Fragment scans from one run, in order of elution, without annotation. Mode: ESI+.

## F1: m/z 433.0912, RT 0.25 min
mz,intensity
104.993,5
147.001,6
177.013,5
189.007,2
203.052,4
219.018,3
267.045,70
268.047,7
365.106,100
366.109,14
367.113,3

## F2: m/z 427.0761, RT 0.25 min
mz,intensity
80.949,4
82.945,7
98.975,4
177.005,6
182.996,4
189.008,5
201.008,9
203.053,6
219.017,7
243.018,6
249.044,4
261.025,10
279.036,11
297.049,8
307.039,5
365.106,100
366.109,39
367.111,13

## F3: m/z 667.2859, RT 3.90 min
mz,intensity
110.070,4
159.091,14
216.113,5
230.113,12
540.004,3
622.029,100
623.035,13
624.036,4

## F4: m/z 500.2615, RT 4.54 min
mz,intensity
104.107,23
184.074,100
185.074,8
222.089,4
256.093,14
299.115,5
312.119,45
326.137,15
340.153,4
354.165,4
368.184,9
369.185,5
422.231,4
423.241,21
434.229,4
451.229,6
452.239,4
466.247,10

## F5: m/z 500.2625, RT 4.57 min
mz,intensity
104.107,22
125.004,4
184.072,100
185.078,12
222.089,7
238.084,4
256.095,21
258.111,3
312.120,36
313.125,6
326.137,16
368.183,12
369.188,6
423.238,16
424.246,4
451.230,9
466.258,15
467.258,3

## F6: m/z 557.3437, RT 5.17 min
mz,intensity
160.073,13
176.091,20
178.086,41
330.243,14
455.289,43
456.296,23
467.299,22
473.301,100
474.302,45
475.315,21
485.305,32
503.314,47
504.314,19
521.324,27
522.329,18
539.335,59
540.339,28
557.341,70

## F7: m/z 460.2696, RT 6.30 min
mz,intensity
107.084,11
111.048,4
119.085,100
120.089,17
129.054,8
133.064,3
135.080,50
136.079,5
147.061,4
281.136,4
369.178,3
415.211,4

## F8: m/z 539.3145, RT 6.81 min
mz,intensity
86.096,3
104.107,29
146.981,15
184.073,3
337.206,3
337.275,14
439.222,2
473.196,5
483.249,100
484.252,16
485.257,2
502.330,6
503.334,2
509.778,2
539.315,4

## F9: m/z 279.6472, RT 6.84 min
mz,intensity
93.068,8
104.106,33
112.991,26
125.001,31
131.001,24
133.064,23
136.933,11
139.031,14
149.011,18
154.941,14
172.953,23
180.957,29
184.074,100
190.962,13
198.967,18
216.979,25
228.978,16
258.042,12

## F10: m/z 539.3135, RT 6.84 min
mz,intensity
86.097,3
104.107,32
146.982,18
337.202,3
337.273,16
338.278,4
439.223,4
473.197,5
483.248,100
484.251,19
502.327,4
539.317,6

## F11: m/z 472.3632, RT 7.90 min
mz,intensity
89.061,20
121.064,56
133.087,37
165.088,51
209.114,23
227.124,13
261.218,100
305.246,43
306.256,20
315.180,71
316.182,17

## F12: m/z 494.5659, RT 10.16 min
mz,intensity
270.312,4
494.564,100

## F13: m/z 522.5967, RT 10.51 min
mz,intensity
185.047,5
190.904,13
522.598,100

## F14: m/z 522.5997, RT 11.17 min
mz,intensity
190.902,10
381.329,5
522.599,100

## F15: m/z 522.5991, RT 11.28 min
mz,intensity
190.899,12
520.357,5
522.597,100

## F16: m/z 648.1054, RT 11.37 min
mz,intensity
115.964,9
389.249,11
496.335,7
648.106,100

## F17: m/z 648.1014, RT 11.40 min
mz,intensity
117.961,7
389.252,8
525.349,7
621.424,10
648.103,100

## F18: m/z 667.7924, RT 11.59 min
mz,intensity
438.282,6
438.788,10
467.809,6
505.334,5
525.347,7
621.419,7
665.948,14
666.202,8
667.785,100

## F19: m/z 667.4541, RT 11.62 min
mz,intensity
87.043,7
115.969,7
351.221,5
371.237,8
380.240,6
389.248,6
409.265,14
438.281,6
447.287,5
467.290,5
467.327,5
467.809,5
481.305,5
505.334,6
525.361,5
563.372,4
621.418,11
667.450,100

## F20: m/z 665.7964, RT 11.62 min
mz,intensity
380.252,100
496.329,74

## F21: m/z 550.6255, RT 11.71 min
mz,intensity
115.964,6
550.630,100

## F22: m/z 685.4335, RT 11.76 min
mz,intensity
683.454,3
685.435,100

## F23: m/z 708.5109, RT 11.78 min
mz,intensity
203.060,5
439.202,7
495.265,69
496.270,17
497.273,5
551.250,7
551.329,86
552.329,25
607.390,100
608.397,45
609.390,6
663.453,87
664.456,28
665.456,18
687.467,4
691.713,5

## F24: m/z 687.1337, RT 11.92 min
mz,intensity
87.045,6
115.965,6
331.212,6
389.252,9
409.275,6
438.287,6
554.378,6
671.125,5
679.458,6
685.439,29
687.138,100

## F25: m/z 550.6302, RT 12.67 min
mz,intensity
115.965,4
203.045,4
550.629,100

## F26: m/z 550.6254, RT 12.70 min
mz,intensity
117.958,5
550.628,100

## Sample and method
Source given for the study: food metagenome
Instrument: maXis
Preparation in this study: Ethanol extraction of food samples; C18 reversed-phase UHPLC on a Bruker maXis Impact, positive-mode LC-MS/MS.
Material: pita bread
Extract: ethanol
Method: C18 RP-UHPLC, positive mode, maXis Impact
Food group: Bread_pita
Study: GFOP - Food - Plate15 grain
Keywords: Global FoodOmics, GFOP, food, grain, metabolome, microbiome
